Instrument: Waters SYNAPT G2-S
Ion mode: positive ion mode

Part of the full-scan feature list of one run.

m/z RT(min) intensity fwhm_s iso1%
171.112 10.92 1.6e2 2 -
492.279 10.93 2.7e2 1 -
171.149 10.94 2.9e2 8 -
514.296 10.94 1.3e2 5 -
157.974 10.94 2.2e2 6 -
139.122 10.95 2.5e2 5 -
477.261 10.95 1.3e2 5 -
59.061 10.97 1.5e2 4 -
558.319 10.98 1.3e2 7 -
331.215 10.98 1.3e2 3 -
230.247 10.99 1.5e2 3 -
460.268 11.00 1.5e2 4 -
308.708 11.00 2.3e2 1 -
331.211 11.00 1.5e2 2 -
147.012 11.00 1.4e2 2 -
492.280 11.01 1.5e2 1 -
301.286 11.02 1.7e2 2 -
513.308 11.02 1.6e2 2 -
325.209 11.02 1.8e2 3 -
229.049 11.03 1.4e2 2 -
230.249 11.03 1.7e2 2 -
171.113 11.03 1.3e2 5 -
514.291 11.04 1.9e2 1 -
448.253 11.05 2.0e2 1 -
129.103 11.06 2.6e2 1 -
492.282 11.06 1.7e2 2 -
256.963 11.07 2.8e2 2 -
477.260 11.07 1.3e2 4 -
291.134 11.08 2.8e2 1 -
104.992 11.08 1.3e2 2 -
187.126 11.09 1.6e2 1 -
301.281 11.09 2.1e2 1 -
199.179 11.09 1.3e2 3 -
473.267 11.09 1.9e2 2 -
477.259 11.10 2.1e2 1 -
175.625 11.10 1.6e2 2 -
256.961 11.11 1.4e2 2 -
256.964 11.11 2.2e2 1 -
473.262 11.12 2.0e2 10 -
98.961 11.13 1.4e2 2 -
